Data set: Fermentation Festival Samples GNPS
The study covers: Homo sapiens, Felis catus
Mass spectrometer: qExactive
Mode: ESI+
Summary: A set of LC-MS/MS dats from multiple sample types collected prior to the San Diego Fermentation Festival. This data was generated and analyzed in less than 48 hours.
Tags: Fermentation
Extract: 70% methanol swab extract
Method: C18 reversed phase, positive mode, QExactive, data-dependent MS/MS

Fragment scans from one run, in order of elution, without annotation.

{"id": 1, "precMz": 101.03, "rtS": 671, "masses": [101.0349, 101.0713, 101.0793, 101.1076], "heights": [64, 100, 15, 28]}

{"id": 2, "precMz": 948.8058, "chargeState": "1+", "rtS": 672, "masses": [197.0111, 198.9898, 213.0064, 214.9857, 229.0011, 230.9808, 232.9957, 240.9831, 247.0117, 248.9904, 254.9625, 254.9986, 256.9781, 267.0898, 268.9778, 270.9926, 274.9887, 281.1045, 283.0831, 297.0993, 299.0783, 325.0768, 327.0936, 339.0928, 341.0721, 409.1718, 435.2781, 447.3481, 449.2927, 451.2718, 493.2656, 495.2780, 507.2803, 577.3569, 601.4850, 769.6727], "heights": [16, 11, 33, 29, 100, 7, 15, 15, 22, 5, 22, 21, 11, 16, 12, 9, 7, 22, 14, 9, 8, 23, 6, 11, 3, 4, 12, 3, 9, 6, 10, 3, 7, 5, 72, 82]}

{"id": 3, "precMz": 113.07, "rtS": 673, "masses": [102.9546, 113.0711], "heights": [3, 100]}

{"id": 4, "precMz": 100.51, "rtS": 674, "masses": [100.0396, 100.0507, 100.0760, 100.1123, 100.9575], "heights": [3, 12, 100, 4, 1]}

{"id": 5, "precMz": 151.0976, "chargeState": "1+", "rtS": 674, "masses": [105.0704, 107.0607, 107.0858, 109.0648, 109.0761, 109.1015, 110.0715, 111.0793, 113.9638, 122.0714, 123.0800, 124.0870, 133.1013, 134.0711, 151.0976], "heights": [1, 1, 3, 1, 7, 2, 43, 67, 1, 1, 1, 13, 2, 11, 100]}

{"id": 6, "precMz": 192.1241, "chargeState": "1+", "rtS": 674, "masses": [107.0611, 108.0564, 109.0764, 110.0713, 111.0795, 111.0918, 112.0874, 119.0497, 124.0869, 125.0824, 133.0758, 134.0711, 135.0791, 138.1030, 149.0822, 150.0777, 150.1022, 151.0977, 152.1057, 165.1138, 175.0973, 192.1240], "heights": [2, 2, 16, 30, 22, 3, 16, 2, 12, 3, 2, 13, 3, 3, 8, 4, 16, 52, 17, 2, 23, 100]}

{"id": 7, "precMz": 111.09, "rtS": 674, "masses": [102.9559, 106.0148, 111.0918], "heights": [1, 1, 100]}

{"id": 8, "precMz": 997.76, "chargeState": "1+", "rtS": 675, "masses": [147.1199, 197.0122, 209.0479, 210.0501, 213.0060, 214.0058, 214.9853, 229.0014, 230.0013, 240.9830, 247.0103, 254.9626, 254.9988, 267.0898, 268.9763, 281.1053, 283.0844, 293.1409, 294.1418, 297.1006, 298.1009, 299.0789, 325.0764, 326.0769, 327.0916, 339.0926, 340.0935, 341.1089, 379.2532, 380.2507, 409.1711, 410.1707, 433.2956, 434.2990, 601.4863, 602.4881], "heights": [60, 10, 35, 14, 25, 8, 25, 100, 24, 8, 30, 26, 24, 29, 8, 26, 18, 40, 10, 9, 8, 7, 51, 24, 15, 29, 9, 14, 15, 8, 23, 23, 47, 32, 33, 63]}

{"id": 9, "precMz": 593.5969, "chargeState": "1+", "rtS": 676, "masses": [309.3259, 310.3098, 327.3363], "heights": [21, 100, 13]}

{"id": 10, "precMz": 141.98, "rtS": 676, "masses": [100.0509, 100.0874, 100.9571, 101.0710, 111.0924, 112.0875, 113.1075, 113.9637, 116.9720, 117.9757, 118.9675, 124.0509, 124.0869, 125.0709, 125.1075, 131.9739, 141.9832], "heights": [81, 7, 14, 4, 1, 1, 1, 14, 1, 1, 100, 1, 1, 1, 5, 2, 4]}

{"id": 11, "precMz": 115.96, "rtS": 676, "masses": [115.9644, 116.0706, 116.1071, 116.1435], "heights": [30, 8, 26, 100]}

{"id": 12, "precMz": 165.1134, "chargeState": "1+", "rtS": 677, "masses": [105.0336, 107.0607, 109.0762, 110.0715, 111.0794, 111.0918, 116.9722, 119.0859, 121.0758, 122.0713, 123.0666, 123.0914, 124.0506, 124.0869, 125.0950, 136.0867, 137.0594, 137.0965, 138.1024, 147.0802, 148.0868, 165.1134], "heights": [2, 9, 3, 3, 6, 15, 2, 3, 2, 18, 15, 14, 3, 51, 16, 3, 2, 3, 9, 4, 42, 100]}

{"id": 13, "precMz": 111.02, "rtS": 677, "masses": [102.9564, 106.0151], "heights": [49, 100]}

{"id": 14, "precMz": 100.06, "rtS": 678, "masses": [100.0401, 100.0508, 100.0760, 100.1124], "heights": [4, 13, 100, 7]}

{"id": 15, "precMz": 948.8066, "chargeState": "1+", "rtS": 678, "masses": [197.0114, 198.9906, 213.0061, 214.9855, 229.0011, 230.9804, 232.9955, 240.9829, 247.0112, 248.9915, 254.9624, 254.9987, 256.9783, 267.0897, 268.9776, 270.9934, 272.9719, 274.9881, 281.1047, 283.0846, 297.0992, 299.0782, 325.0776, 327.0923, 339.0926, 341.0705, 435.2760, 447.3468, 449.2926, 451.2726, 493.2647, 507.2800, 577.3609, 579.3732, 601.4855, 769.6724], "heights": [13, 7, 28, 32, 100, 4, 13, 16, 26, 5, 20, 17, 8, 14, 9, 8, 4, 6, 19, 14, 11, 7, 19, 5, 9, 4, 11, 5, 7, 5, 11, 4, 6, 4, 71, 67]}

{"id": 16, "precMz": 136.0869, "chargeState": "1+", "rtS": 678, "masses": [107.0608, 108.0562, 108.0891, 109.0111, 109.0763, 119.0605, 121.0643, 136.0867], "heights": [2, 1, 1, 2, 29, 6, 1, 100]}

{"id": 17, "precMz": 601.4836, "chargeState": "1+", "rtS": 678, "masses": [163.1631, 197.0112, 198.9906, 213.0061, 214.9857, 229.0011, 230.9796, 232.9962, 247.0115, 248.9907, 267.0893, 281.1057, 283.0845, 297.0984, 299.0805, 369.4290, 404.9038, 543.2440, 557.9540, 601.4835], "heights": [2, 14, 9, 25, 35, 100, 7, 12, 19, 4, 11, 8, 8, 2, 8, 2, 2, 2, 2, 8]}

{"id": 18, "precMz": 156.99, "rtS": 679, "masses": [111.0745, 111.0916, 113.9643, 115.9642, 116.9719, 121.1011, 133.9746, 139.0751, 139.1115], "heights": [3, 1, 1, 100, 1, 1, 20, 1, 2]}

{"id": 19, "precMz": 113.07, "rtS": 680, "masses": [113.0599, 113.0712, 113.0838, 113.0903, 113.1073], "heights": [17, 79, 16, 100, 84]}

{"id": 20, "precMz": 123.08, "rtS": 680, "masses": [123.0440, 123.0794, 123.0917, 123.1165], "heights": [2, 100, 60, 11]}

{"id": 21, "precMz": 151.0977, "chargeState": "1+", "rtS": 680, "masses": [105.0699, 107.0610, 107.0857, 109.0646, 109.0763, 109.1014, 110.0715, 111.0793, 123.0801, 124.0870, 133.1017, 134.0711, 151.0976], "heights": [1, 1, 6, 2, 7, 2, 46, 74, 1, 13, 2, 9, 100]}

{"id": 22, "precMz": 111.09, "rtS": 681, "masses": [102.9567, 111.0919], "heights": [1, 100]}

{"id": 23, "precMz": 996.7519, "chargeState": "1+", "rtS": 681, "masses": [133.1044, 147.1197, 197.0114, 209.0477, 213.0058, 214.9860, 217.1982, 229.0011, 232.9963, 240.9831, 247.0128, 254.9628, 254.9992, 256.9779, 267.0896, 268.9782, 270.9938, 281.1046, 283.0852, 293.1413, 297.1008, 299.0795, 325.0766, 339.0559, 339.0927, 341.0714, 379.2510, 409.1707, 411.1868, 423.1852, 433.2975, 447.3459, 493.2647, 547.4401, 577.3574, 601.4851], "heights": [16, 46, 20, 39, 26, 24, 12, 100, 13, 17, 16, 33, 25, 12, 21, 14, 13, 34, 24, 43, 23, 14, 60, 10, 30, 14, 22, 36, 10, 10, 72, 9, 18, 10, 10, 83]}

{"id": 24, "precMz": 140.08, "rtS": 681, "masses": [116.9721, 122.0714, 123.0555, 123.0916, 126.9674, 140.0816], "heights": [100, 22, 3, 5, 2, 34]}

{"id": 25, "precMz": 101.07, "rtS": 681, "masses": [101.0349, 101.0713, 101.0793, 101.1077], "heights": [70, 100, 18, 25]}

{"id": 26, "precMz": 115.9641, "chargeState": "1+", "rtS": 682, "masses": [115.9643, 116.1073, 116.1435], "heights": [33, 31, 100]}

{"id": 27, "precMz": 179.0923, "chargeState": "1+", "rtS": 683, "masses": [110.0714, 120.0558, 121.0760, 136.0867, 137.0820, 138.1024, 155.9749, 161.0822, 162.1021, 179.0926], "heights": [3, 4, 1, 3, 100, 6, 1, 2, 5, 18]}

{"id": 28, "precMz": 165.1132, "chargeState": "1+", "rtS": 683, "masses": [107.0607, 109.0762, 109.1016, 110.0715, 111.0795, 111.0918, 113.0181, 116.9719, 119.0857, 121.0762, 122.0231, 122.0713, 123.0665, 123.0918, 124.0505, 124.0869, 125.0947, 131.0285, 136.0871, 137.0594, 137.0821, 137.0960, 138.1027, 147.0807, 148.0867, 165.1134], "heights": [12, 3, 1, 4, 4, 14, 2, 2, 5, 2, 9, 17, 16, 11, 2, 59, 10, 1, 2, 4, 1, 2, 8, 4, 37, 100]}

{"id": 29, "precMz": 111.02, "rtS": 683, "masses": [102.9564, 106.0151], "heights": [64, 100]}

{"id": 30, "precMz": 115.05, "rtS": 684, "masses": [115.0502, 115.0870, 115.0947, 115.1231], "heights": [35, 14, 100, 5]}

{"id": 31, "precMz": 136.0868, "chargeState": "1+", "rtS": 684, "masses": [107.0604, 109.0107, 109.0763, 117.9588, 119.0603, 121.0885, 124.1034, 136.0867], "heights": [1, 2, 29, 1, 6, 2, 1, 100]}

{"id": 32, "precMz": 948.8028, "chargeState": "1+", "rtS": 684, "masses": [197.0113, 198.9909, 213.0061, 214.9855, 229.0010, 230.9803, 232.9954, 240.9830, 247.0117, 248.9915, 254.9618, 254.9987, 256.9780, 258.9937, 267.0887, 268.9784, 270.9941, 272.9724, 274.9883, 281.1048, 283.0835, 297.0996, 299.0793, 325.0758, 327.0927, 339.0915, 341.0705, 409.1694, 435.2765, 447.3466, 449.2919, 451.2739, 493.2633, 577.3614, 601.4853, 769.6724], "heights": [19, 7, 34, 29, 100, 6, 14, 15, 22, 5, 19, 19, 8, 2, 13, 12, 8, 3, 7, 21, 14, 11, 9, 21, 5, 12, 4, 3, 13, 3, 6, 2, 9, 8, 67, 68]}

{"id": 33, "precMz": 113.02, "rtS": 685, "masses": [106.9493], "heights": [100]}

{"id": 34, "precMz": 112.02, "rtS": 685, "masses": [100.9572, 107.0128], "heights": [100, 27]}

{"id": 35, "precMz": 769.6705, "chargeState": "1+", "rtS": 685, "masses": [197.0116, 198.9907, 210.9887, 213.0062, 214.9855, 229.0011, 230.9799, 231.0171, 232.9958, 247.0115, 248.9911, 769.6692], "heights": [18, 11, 1, 30, 43, 100, 7, 2, 22, 21, 8, 13]}

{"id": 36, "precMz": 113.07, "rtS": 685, "masses": [102.9548, 113.0712], "heights": [3, 100]}

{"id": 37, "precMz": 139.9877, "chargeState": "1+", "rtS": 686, "masses": [116.9720, 122.0713, 123.0555, 123.0922, 126.9673, 139.9877], "heights": [100, 17, 1, 4, 1, 3]}

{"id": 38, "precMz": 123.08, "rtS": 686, "masses": [123.0666, 123.0793, 123.0917, 123.1170], "heights": [13, 100, 82, 5]}

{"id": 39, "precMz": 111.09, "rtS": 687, "masses": [101.9481, 102.9569, 106.0149, 111.0918], "heights": [1, 1, 1, 100]}

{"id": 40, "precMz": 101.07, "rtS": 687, "masses": [100.9572, 101.0349, 101.0611, 101.0713, 101.0792, 101.1077], "heights": [1, 79, 13, 100, 18, 29]}
